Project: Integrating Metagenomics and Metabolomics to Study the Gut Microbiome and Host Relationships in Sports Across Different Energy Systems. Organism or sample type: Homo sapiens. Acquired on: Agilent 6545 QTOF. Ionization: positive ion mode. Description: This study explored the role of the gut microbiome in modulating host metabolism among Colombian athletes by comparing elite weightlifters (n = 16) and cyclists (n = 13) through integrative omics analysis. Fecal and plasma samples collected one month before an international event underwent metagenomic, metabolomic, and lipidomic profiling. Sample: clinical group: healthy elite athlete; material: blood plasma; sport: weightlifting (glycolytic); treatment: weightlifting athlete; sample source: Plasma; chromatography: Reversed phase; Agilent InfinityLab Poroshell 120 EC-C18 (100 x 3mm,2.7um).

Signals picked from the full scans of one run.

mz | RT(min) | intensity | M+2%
604.790 | 0.54 | 3.6e4 | -
68.982 | 0.54 | 3.2e4 | -
67.998 | 0.54 | 2.3e4 | -
86.993 | 0.54 | 2.3e4 | -
58.998 | 0.54 | 1.7e4 | -
71.952 | 0.54 | 1.6e4 | -
112.922 | 0.54 | 1.3e4 | -
216.950 | 0.54 | 1.3e4 | -
84.960 | 0.54 | 1.3e4 | -
90.976 | 0.56 | 2.0e4 | -
158.963 | 0.58 | 1.5e4 | -
112.896 | 0.59 | 7.3e4 | -
114.893 | 0.59 | 3.5e4 | -
96.922 | 0.59 | 2.3e4 | -
140.069 | 0.59 | 1.6e4 | -
191.040 | 0.59 | 1.4e4 | -
80.948 | 0.59 | 1.2e4 | -
98.919 | 0.59 | 1.0e4 | -
280.092 | 0.59 | 1.0e4 | -
104.107 | 0.61 | 5.2e4 | -
403.008 | 0.61 | 3.1e4 | -
396.999 | 0.61 | 2.5e4 | -
418.982 | 0.61 | 2.2e4 | -
203.053 | 0.61 | 1.8e4 | -
162.113 | 0.62 | 1.8e5 | -
337.062 | 0.62 | 1.8e5 | 2
118.086 | 0.62 | 1.6e5 | -
359.044 | 0.62 | 9.2e4 | -
353.036 | 0.62 | 5.8e4 | 8
381.026 | 0.62 | 5.0e4 | -
375.017 | 0.62 | 3.6e4 | -
673.116 | 0.62 | 2.7e4 | -
103.039 | 0.62 | 2.3e4 | -
102.091 | 0.62 | 2.0e4 | 3
689.089 | 0.62 | 1.3e4 | -
146.117 | 0.62 | 9.6e3 | -
315.080 | 0.64 | 7.6e5 | 2
204.123 | 0.64 | 8.5e4 | -
144.102 | 0.64 | 7.0e4 | -
629.153 | 0.64 | 6.3e4 | 7
651.134 | 0.64 | 3.1e4 | -
331.053 | 0.64 | 3.1e4 | -
229.155 | 0.64 | 1.9e4 | -
182.042 | 0.64 | 1.6e4 | -
257.074 | 0.64 | 1.5e4 | -
169.035 | 0.64 | 1.4e4 | -
943.225 | 0.64 | 1.4e4 | -
645.125 | 0.64 | 1.3e4 | 13
667.108 | 0.64 | 1.3e4 | -
136.076 | 0.66 | 1.0e4 | -
974.153 | 0.66 | 9.2e3 | -
160.061 | 0.67 | 1.1e6 | 1
132.066 | 0.67 | 6.2e5 | 1
293.098 | 0.67 | 5.3e5 | 2
114.055 | 0.67 | 2.4e5 | 1
247.093 | 0.67 | 9.0e4 | 2
86.060 | 0.67 | 4.5e4 | -
952.172 | 0.67 | 2.0e4 | 15
101.047 | 0.67 | 1.5e4 | -
660.081 | 0.67 | 1.4e4 | 13
74.060 | 0.67 | 1.4e4 | -
623.136 | 0.67 | 1.1e4 | 7
930.191 | 0.69 | 4.6e4 | 13
102.055 | 0.69 | 3.4e4 | -
638.100 | 0.69 | 2.6e4 | -
56.050 | 0.69 | 1.3e4 | -
317.056 | 0.74 | 1.2e4 | -
169.036 | 0.79 | 1.1e5 | -
204.123 | 0.79 | 6.4e4 | -
346.010 | 0.79 | 2.3e4 | -
137.046 | 0.79 | 2.1e4 | -
126.030 | 0.79 | 2.0e4 | -
141.041 | 0.79 | 1.9e4 | -
302.020 | 0.79 | 1.9e4 | -
152.009 | 0.79 | 1.6e4 | -
347.017 | 0.79 | 1.1e4 | 20
144.102 | 0.79 | 9.7e3 | -
119.049 | 0.82 | 9.0e4 | -
165.055 | 0.82 | 2.9e4 | -
95.049 | 0.82 | 2.2e4 | -
121.065 | 0.82 | 1.5e4 | -
118.065 | 0.82 | 1.4e4 | -
315.113 | 0.82 | 1.1e4 | -
109.065 | 0.82 | 1.1e4 | -
103.055 | 0.82 | 1.0e4 | -
136.076 | 0.84 | 1.7e5 | -
123.044 | 0.84 | 1.2e5 | -
147.044 | 0.84 | 2.6e4 | -
77.039 | 0.84 | 2.0e4 | -
182.081 | 0.84 | 1.6e4 | -
107.049 | 0.84 | 1.0e4 | -
293.131 | 0.89 | 1.0e4 | -
136.040 | 0.91 | 1.0e4 | -
153.066 | 0.92 | 2.1e4 | -
229.155 | 0.97 | 2.7e4 | -
218.139 | 1.00 | 2.3e4 | -
100.076 | 1.35 | 5.9e4 | -
118.065 | 1.37 | 1.3e4 | -
77.039 | 1.38 | 7.1e4 | -
102.047 | 1.38 | 1.0e4 | -
120.081 | 1.40 | 7.1e5 | -
103.055 | 1.40 | 2.8e5 | -
107.049 | 1.40 | 2.6e4 | -
166.087 | 1.40 | 2.3e4 | -
95.049 | 1.40 | 1.3e4 | -
119.073 | 1.40 | 1.1e4 | -
105.045 | 1.40 | 1.1e4 | -
131.049 | 1.40 | 8.8e3 | -
72.937 | 1.50 | 2.5e4 | -
138.066 | 1.68 | 1.2e4 | -
181.072 | 1.70 | 2.6e4 | -
78.997 | 1.80 | 1.1e4 | -
232.155 | 1.86 | 1.0e4 | -
126.092 | 1.99 | 1.1e4 | -
923.013 | 2.26 | 2.1e4 | -
181.072 | 2.36 | 3.2e4 | -
124.051 | 2.36 | 2.4e4 | -
188.071 | 2.47 | 4.8e5 | 1
146.060 | 2.47 | 2.7e5 | 1
118.065 | 2.47 | 1.9e5 | -
144.081 | 2.47 | 1.8e5 | -
132.081 | 2.47 | 7.7e4 | -
143.073 | 2.47 | 7.0e4 | -
205.097 | 2.47 | 6.6e4 | 1
159.092 | 2.47 | 6.2e4 | -
170.060 | 2.47 | 5.3e4 | -
142.065 | 2.47 | 4.7e4 | -
117.057 | 2.47 | 4.6e4 | -
130.065 | 2.47 | 4.3e4 | -
115.054 | 2.47 | 4.2e4 | -
118.086 | 2.47 | 2.5e4 | -
117.070 | 2.47 | 1.9e4 | -
160.075 | 2.47 | 1.2e4 | -
99.948 | 2.75 | 1.3e4 | -
188.071 | 2.95 | 1.4e5 | 1
146.060 | 2.95 | 4.5e4 | -
118.065 | 2.95 | 3.0e4 | -
144.081 | 2.95 | 2.7e4 | 15
247.145 | 2.95 | 1.5e4 | -
143.073 | 2.95 | 9.9e3 | -
90.948 | 3.05 | 9.3e3 | -
922.010 | 3.13 | 1.0e5 | -
195.088 | 3.17 | 5.9e4 | -
138.066 | 3.17 | 3.4e4 | 2
105.034 | 3.23 | 4.1e4 | -
77.039 | 3.23 | 3.0e4 | -
246.171 | 3.23 | 1.6e4 | -
585.375 | 3.25 | 1.1e4 | 11
130.050 | 3.33 | 3.9e4 | -
287.101 | 3.33 | 1.5e4 | -
319.166 | 4.07 | 8.8e3 | -
453.344 | 4.24 | 9.3e3 | -
222.032 | 4.26 | 9.5e3 | -
260.186 | 4.47 | 8.5e3 | -
453.344 | 4.50 | 1.0e4 | -
109.101 | 4.52 | 9.0e3 | -
304.212 | 4.60 | 1.6e4 | -
130.065 | 5.28 | 1.9e4 | -
98.984 | 5.31 | 2.9e4 | -
286.202 | 5.46 | 2.7e4 | -
585.271 | 5.53 | 4.7e4 | 8
286.202 | 5.59 | 1.2e4 | -
363.217 | 6.30 | 3.2e4 | -
310.202 | 6.30 | 1.4e4 | -
288.217 | 6.33 | 6.3e4 | 3
332.244 | 6.35 | 1.3e4 | -
302.233 | 6.66 | 2.4e4 | -
314.233 | 7.26 | 5.5e4 | 4
314.233 | 7.49 | 2.6e4 | -
181.086 | 7.52 | 7.0e4 | -
948.082 | 7.52 | 1.6e4 | -
948.225 | 7.54 | 1.4e4 | -
737.512 | 7.54 | 1.3e4 | -
947.938 | 7.54 | 1.1e4 | -
829.824 | 7.56 | 1.8e4 | -
829.950 | 7.56 | 1.5e4 | -
737.623 | 7.56 | 1.4e4 | -
948.369 | 7.56 | 1.2e4 | -
829.699 | 7.57 | 1.7e4 | -
829.574 | 7.57 | 1.5e4 | -
585.272 | 7.59 | 1.7e5 | 6
328.249 | 7.79 | 1.6e4 | -
316.249 | 7.87 | 1.6e5 | 3
257.175 | 7.87 | 8.7e3 | -
158.154 | 8.02 | 4.5e4 | -
102.092 | 8.02 | 8.8e3 | -
261.055 | 8.15 | 1.7e4 | -
260.047 | 8.15 | 1.4e4 | -
512.335 | 8.23 | 1.6e4 | 11
240.233 | 8.53 | 2.3e4 | -
343.296 | 8.53 | 1.5e4 | -
342.264 | 8.53 | 1.2e4 | -
986.281 | 8.58 | 9.7e3 | -
1093.432 | 8.60 | 9.8e3 | -
1093.181 | 8.60 | 8.5e3 | -
288.290 | 8.61 | 9.2e4 | -
1093.307 | 8.61 | 1.0e4 | -
979.724 | 8.65 | 4.3e4 | -
980.057 | 8.65 | 3.6e4 | -
979.612 | 8.65 | 3.1e4 | -
979.501 | 8.65 | 1.9e4 | -
979.389 | 8.65 | 9.0e3 | -
1086.180 | 8.66 | 5.1e4 | -
965.494 | 8.66 | 1.8e4 | -
1085.678 | 8.66 | 1.1e4 | -
1086.305 | 8.68 | 4.4e4 | -
1086.055 | 8.68 | 4.2e4 | -
1085.929 | 8.68 | 3.3e4 | -
1086.555 | 8.68 | 2.5e4 | -
1085.804 | 8.68 | 2.0e4 | -
1086.680 | 8.68 | 1.8e4 | -
965.383 | 8.68 | 1.6e4 | -
965.273 | 8.68 | 9.1e3 | -
965.829 | 8.69 | 1.3e4 | -
288.290 | 8.71 | 1.8e5 | 2
355.263 | 8.71 | 8.9e3 | -
342.264 | 8.74 | 1.1e4 | -
149.024 | 8.81 | 7.8e4 | 1
1087.186 | 8.81 | 1.3e4 | -
121.029 | 8.81 | 1.2e4 | -
1086.934 | 8.81 | 8.6e3 | -
1087.311 | 8.83 | 1.4e4 | -
1087.061 | 8.83 | 1.1e4 | -
414.301 | 8.88 | 2.8e4 | -
432.312 | 8.88 | 1.5e4 | -
342.265 | 8.89 | 9.6e3 | -
288.291 | 8.93 | 9.9e5 | 2
106.087 | 8.93 | 2.4e4 | -
244.264 | 8.96 | 1.3e4 | -
209.060 | 9.07 | 9.4e3 | -
414.301 | 9.12 | 9.7e3 | -
368.281 | 9.14 | 2.1e4 | -
228.269 | 9.16 | 1.5e4 | 25
288.291 | 9.17 | 8.7e5 | 2
270.279 | 9.17 | 1.2e4 | -
230.248 | 9.19 | 4.1e4 | -
289.325 | 9.19 | 1.3e4 | -
209.118 | 9.22 | 7.8e4 | 2
344.280 | 9.24 | 4.1e4 | -
244.264 | 9.24 | 1.3e4 | -
286.144 | 9.26 | 2.4e4 | -
332.317 | 9.27 | 1.4e4 | -
98.984 | 9.29 | 4.8e4 | -
1087.316 | 9.44 | 9.9e3 | -
268.264 | 9.45 | 1.2e4 | -
286.275 | 9.45 | 1.2e4 | -
1087.253 | 9.45 | 1.1e4 | -
1087.129 | 9.45 | 1.0e4 | 18
1087.192 | 9.45 | 1.0e4 | -
1079.123 | 9.47 | 9.6e3 | -
1079.187 | 9.49 | 1.0e4 | -
358.295 | 9.64 | 8.7e3 | -
370.296 | 9.83 | 2.7e4 | -
231.044 | 9.87 | 1.2e4 | -
230.037 | 9.87 | 9.9e3 | -
468.309 | 9.95 | 2.5e4 | -
432.238 | 9.95 | 1.0e4 | -
415.212 | 9.97 | 2.9e5 | 4
119.086 | 9.97 | 1.5e5 | -
437.194 | 9.97 | 5.4e4 | 6
135.080 | 9.97 | 4.8e4 | -
453.168 | 9.97 | 4.0e4 | 8
281.139 | 9.97 | 2.9e4 | -
107.086 | 9.97 | 1.9e4 | -
251.128 | 10.00 | 2.9e4 | -
205.122 | 10.00 | 1.0e4 | -
177.127 | 10.00 | 9.6e3 | -
316.322 | 10.05 | 1.1e5 | 2
288.254 | 10.06 | 1.5e4 | -
264.269 | 10.10 | 2.0e4 | -
380.256 | 10.10 | 1.5e4 | -
270.316 | 10.15 | 5.7e4 | 2
468.310 | 10.21 | 2.1e5 | 4
490.292 | 10.21 | 1.0e4 | -
316.322 | 10.26 | 5.8e5 | 2
317.359 | 10.26 | 1.1e4 | -
542.325 | 10.26 | 9.3e3 | -
518.325 | 10.39 | 4.8e4 | 6
494.325 | 10.39 | 1.7e4 | -
542.325 | 10.46 | 5.4e4 | 6
316.322 | 10.48 | 4.6e5 | 3
149.060 | 10.48 | 2.3e4 | -
337.105 | 10.48 | 1.4e4 | -
105.034 | 10.48 | 1.1e4 | -
512.336 | 10.51 | 2.8e4 | 6
518.325 | 10.53 | 2.7e4 | -
372.312 | 10.53 | 1.6e4 | -
360.348 | 10.54 | 9.6e3 | -
304.301 | 10.61 | 9.7e4 | 3
494.325 | 10.64 | 1.3e5 | 5
482.324 | 10.66 | 1.5e4 | 7
223.064 | 10.67 | 1.3e4 | -
314.306 | 10.77 | 9.9e3 | -
337.274 | 10.84 | 1.3e4 | -
478.294 | 10.84 | 1.0e4 | -
502.293 | 10.89 | 1.4e4 | -
361.274 | 10.89 | 1.1e4 | -
526.294 | 10.89 | 8.5e3 | -
520.342 | 10.91 | 1.0e6 | 6
184.074 | 10.91 | 1.4e5 | -
542.323 | 10.91 | 8.0e4 | -
1039.674 | 10.91 | 2.6e4 | 15
558.296 | 10.91 | 2.2e4 | 13
125.000 | 10.91 | 1.2e4 | -
603.293 | 10.91 | 1.0e4 | 21
619.258 | 10.91 | 9.8e3 | -
562.309 | 10.91 | 8.5e3 | 22
104.107 | 10.92 | 1.5e4 | -
482.325 | 10.94 | 1.5e5 | 5
568.341 | 10.94 | 6.5e4 | 8
504.307 | 10.94 | 1.0e4 | -
544.341 | 10.96 | 3.5e5 | 6
566.322 | 10.96 | 2.7e4 | -
223.133 | 10.97 | 2.5e4 | -
478.294 | 11.07 | 9.6e4 | 6
526.293 | 11.07 | 5.5e4 | -
337.274 | 11.07 | 1.4e4 | -
502.294 | 11.10 | 8.1e4 | 6
568.341 | 11.12 | 3.1e5 | 7
542.323 | 11.12 | 9.7e4 | -
558.297 | 11.12 | 2.5e4 | 21
1092.585 | 11.12 | 2.0e4 | 27
1050.657 | 11.12 | 1.5e4 | -
590.322 | 11.12 | 1.2e4 | -
791.988 | 11.12 | 9.9e3 | -
1021.626 | 11.12 | 9.4e3 | -
562.309 | 11.12 | 8.5e3 | 24
521.346 | 11.14 | 1.2e6 | 3
1039.676 | 11.14 | 8.8e5 | 18
184.074 | 11.14 | 7.7e4 | 1
104.107 | 11.14 | 7.0e4 | -
1061.655 | 11.14 | 4.8e4 | -
502.329 | 11.14 | 2.1e4 | -
1078.631 | 11.14 | 1.7e4 | -
1066.129 | 11.14 | 1.5e4 | -
619.258 | 11.14 | 1.3e4 | -
547.299 | 11.14 | 1.1e4 | -
125.000 | 11.14 | 9.4e3 | -
1077.628 | 11.14 | 8.6e3 | -
1063.674 | 11.15 | 3.9e5 | 19
1087.672 | 11.15 | 1.2e5 | 20
1085.654 | 11.15 | 2.5e4 | -
1063.158 | 11.15 | 1.3e4 | -
1079.130 | 11.15 | 1.1e4 | -
544.343 | 11.17 | 1.3e6 | 7
566.322 | 11.17 | 5.6e4 | -
582.296 | 11.17 | 1.5e4 | 15
424.343 | 11.27 | 8.6e4 | 4
448.343 | 11.27 | 8.4e3 | -
298.347 | 11.34 | 1.7e5 | 2
508.340 | 11.34 | 1.5e4 | -
498.390 | 11.37 | 8.6e3 | -
496.345 | 11.38 | 1.5e6 | 9
184.074 | 11.38 | 3.9e5 | 1
991.675 | 11.38 | 2.8e5 | 15
518.323 | 11.38 | 1.1e5 | -
1013.656 | 11.38 | 4.7e4 | -
534.296 | 11.38 | 3.4e4 | 11
125.000 | 11.38 | 3.4e4 | -
104.107 | 11.38 | 2.1e4 | -
478.330 | 11.38 | 1.6e4 | 7
1044.585 | 11.38 | 1.5e4 | -
595.259 | 11.38 | 1.5e4 | -
755.986 | 11.38 | 1.2e4 | -
1080.564 | 11.38 | 1.0e4 | 49
596.263 | 11.38 | 9.7e3 | 51
1015.634 | 11.40 | 2.1e4 | -
98.984 | 11.40 | 1.3e4 | -
538.309 | 11.40 | 8.8e3 | 22
546.356 | 11.45 | 5.8e4 | 7
118.086 | 11.45 | 9.8e3 | -
570.356 | 11.48 | 5.4e4 | 7
431.316 | 11.50 | 1.2e4 | -
332.332 | 11.53 | 9.7e3 | -
454.294 | 11.60 | 6.0e4 | -
235.169 | 11.60 | 1.8e4 | -
249.185 | 11.63 | 8.4e3 | -
498.391 | 11.65 | 3.8e4 | -
991.680 | 11.67 | 1.5e6 | 30
497.347 | 11.67 | 1.5e6 | 4
496.457 | 11.67 | 4.1e5 | -
184.073 | 11.67 | 1.7e5 | -
104.107 | 11.67 | 9.6e4 | -
478.330 | 11.67 | 4.5e4 | 6
1018.129 | 11.67 | 3.0e4 | -
770.965 | 11.67 | 1.7e4 | -
523.299 | 11.67 | 1.7e4 | -
125.000 | 11.67 | 1.5e4 | -
522.797 | 11.67 | 1.4e4 | 50
258.110 | 11.67 | 1.3e4 | -
755.987 | 11.67 | 1.3e4 | -
524.300 | 11.67 | 1.3e4 | -
313.274 | 11.67 | 1.2e4 | -
770.464 | 11.67 | 1.1e4 | -
546.356 | 11.68 | 1.9e5 | 5
1041.690 | 11.68 | 9.3e4 | 20
1029.629 | 11.68 | 1.2e4 | 32
515.314 | 11.68 | 9.8e3 | -
1013.656 | 11.70 | 7.0e4 | -
1002.657 | 11.70 | 2.2e4 | -
